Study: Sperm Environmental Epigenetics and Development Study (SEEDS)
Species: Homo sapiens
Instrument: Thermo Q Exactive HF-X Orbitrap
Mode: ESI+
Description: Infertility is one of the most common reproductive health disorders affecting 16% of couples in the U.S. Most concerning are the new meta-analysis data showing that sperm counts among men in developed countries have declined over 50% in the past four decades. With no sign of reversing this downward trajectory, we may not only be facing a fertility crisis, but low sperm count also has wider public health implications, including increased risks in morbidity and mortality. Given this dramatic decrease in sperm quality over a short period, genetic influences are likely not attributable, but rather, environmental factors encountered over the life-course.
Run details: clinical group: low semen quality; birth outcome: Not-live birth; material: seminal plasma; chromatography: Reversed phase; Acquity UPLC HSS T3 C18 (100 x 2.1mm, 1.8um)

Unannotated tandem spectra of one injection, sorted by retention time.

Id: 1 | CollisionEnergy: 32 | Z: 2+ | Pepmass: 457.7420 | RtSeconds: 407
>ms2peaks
70.065(68);
84.044(6);
84.081(9);
86.096(18);
87.055(8);
88.040(7);
98.060(24);
110.071(35);
111.060(5);
126.055(35);
156.102(7);
167.118(10);
195.114(9);
201.123(44);
343.957(6);
360.687(22);
409.217(47);
409.709(14);
439.923(7);
457.740(100);
513.172(7);
526.260(13);
623.318(29);
624.328(6);
686.253(8);
720.381(28)

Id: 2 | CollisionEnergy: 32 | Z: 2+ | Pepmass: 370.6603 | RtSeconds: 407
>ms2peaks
84.045(68);
84.081(66);
104.238(45);
105.714(43);
317.643(82);
351.261(51);
353.147(98);
361.660(72);
362.151(100);
575.299(54)

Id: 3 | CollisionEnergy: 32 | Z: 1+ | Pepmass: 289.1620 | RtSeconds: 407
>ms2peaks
84.081(3);
89.025(2);
100.076(4);
101.041(3);
107.989(3);
110.072(4);
112.114(3);
242.931(5);
253.206(3);
273.123(3);
289.165(100)

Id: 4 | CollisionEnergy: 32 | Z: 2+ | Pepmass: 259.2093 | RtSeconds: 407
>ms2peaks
50.953(13);
58.066(29);
80.815(15);
84.081(52);
84.960(24);
85.028(42);
98.097(19);
112.112(71);
129.139(18);
130.274(14);
143.352(13);
164.799(13);
164.901(37);
168.921(17);
183.914(31);
185.059(53);
185.927(20);
200.652(18);
201.661(77);
202.913(30);
203.938(30);
209.165(16);
210.173(28);
212.948(26);
213.960(37);
218.869(58);
227.939(26);
231.971(19);
242.699(15);
244.930(49);
248.940(19);
250.204(19);
250.696(80);
259.206(100);
291.203(18);
311.549(14)

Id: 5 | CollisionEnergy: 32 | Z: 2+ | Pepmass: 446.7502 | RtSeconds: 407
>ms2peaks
70.065(78);
79.591(6);
126.057(9);
167.116(6);
181.116(24);
195.114(20);
213.123(44);
229.641(8);
243.639(86);
244.141(12);
292.165(100);
292.669(20);
310.177(11);
340.693(16);
389.217(45);
390.221(7);
517.978(6);
583.323(9);
772.681(6)

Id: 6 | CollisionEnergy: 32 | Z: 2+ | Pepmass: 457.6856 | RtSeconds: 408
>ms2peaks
69.070(2);
86.096(25);
88.039(10);
110.071(32);
141.102(9);
156.076(2);
156.102(12);
159.092(4);
181.109(2);
183.113(6);
184.096(2);
188.070(4);
201.124(100);
202.127(7);
225.098(2);
229.119(9);
235.082(3);
253.093(15);
349.126(6);
350.112(4);
367.135(5);
368.123(3);
465.137(2);
482.163(7);
572.213(2);
669.236(3);
686.253(17);
687.252(5)

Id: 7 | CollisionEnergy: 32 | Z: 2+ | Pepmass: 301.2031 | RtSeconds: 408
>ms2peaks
58.066(18);
84.081(20);
98.097(11);
112.112(33);
113.974(9);
129.139(9);
233.695(13);
242.206(16);
242.700(57);
243.202(20);
247.887(8);
251.212(100);
251.713(36);
260.219(21);
278.705(9);
283.045(20);
292.200(44);
292.702(19);
303.057(12);
362.279(9);
373.287(13);
442.387(8);
596.451(9)

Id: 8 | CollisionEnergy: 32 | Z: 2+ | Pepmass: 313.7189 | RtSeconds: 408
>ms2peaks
58.065(6);
71.086(3);
72.081(3);
75.092(3);
84.081(9);
91.054(29);
98.096(3);
112.113(13);
129.139(6);
137.808(3);
149.023(15);
190.555(3);
193.036(7);
214.171(8);
242.207(5);
242.701(11);
243.198(4);
251.212(7);
265.020(4);
281.050(24);
282.054(7);
283.030(11);
284.030(4);
297.047(8);
299.061(100);
300.061(31);
304.716(23);
305.215(13);
313.720(28);
373.283(4)

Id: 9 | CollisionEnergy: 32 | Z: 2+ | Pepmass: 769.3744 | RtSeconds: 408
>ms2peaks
110.072(10);
120.082(4);
129.102(14);
157.097(12);
167.082(6);
185.092(9);
186.090(3);
187.108(3);
195.088(4);
197.130(4);
204.135(10);
207.123(4);
224.103(9);
235.119(13);
240.134(4);
311.140(5);
329.142(5);
389.215(11);
448.218(3);
526.268(8);
544.236(4);
548.292(3);
553.262(4);
623.326(28);
624.327(6);
657.316(28);
657.818(17);
658.316(4);
760.375(6);
760.864(5);
769.371(100);
915.416(4);
985.479(6);
1072.499(3);
1129.511(4);
1216.594(5)

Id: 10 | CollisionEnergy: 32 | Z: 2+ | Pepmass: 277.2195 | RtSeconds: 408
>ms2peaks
55.055(21);
58.065(69);
72.937(17);
83.086(26);
84.081(72);
98.097(26);
112.112(100);
124.992(21);
129.139(22);
143.002(15);
190.872(19);
195.660(16);
202.666(61);
203.169(23);
208.884(29);
211.181(51);
218.869(40);
235.169(55);
236.879(28);
246.203(20);
249.100(16);
252.714(55);
254.221(18);
259.211(16);
259.714(28);
261.226(43);
261.727(17);
262.891(15);
262.930(19);
262.985(21);
268.224(32);
268.722(52);
269.221(14);
293.220(23);
467.050(16);
515.116(14)

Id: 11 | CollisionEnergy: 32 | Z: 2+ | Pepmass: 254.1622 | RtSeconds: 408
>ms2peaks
62.043(15);
81.070(37);
99.080(27);
100.075(22);
114.103(22);
167.119(22);
180.109(16);
198.442(15);
214.159(27);
223.163(32);
236.152(100);
240.938(44);
245.158(40);
308.431(16);
420.424(14)

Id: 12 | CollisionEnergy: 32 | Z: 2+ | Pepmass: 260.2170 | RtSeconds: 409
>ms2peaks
55.055(9);
58.065(24);
75.092(2);
81.070(5);
83.086(11);
84.081(23);
85.029(14);
98.097(12);
112.112(38);
113.117(2);
121.089(8);
129.139(4);
138.123(5);
172.124(4);
173.131(14);
201.119(3);
201.660(100);
202.161(20);
210.173(37);
210.675(8);
214.171(3);
219.139(12);
223.177(4);
227.940(2);
234.154(2);
242.699(13);
251.211(11);
251.704(49);
252.206(13);
260.220(75);
274.184(2);
291.206(14);
292.216(3);
362.282(4);
391.292(7);
462.378(5)
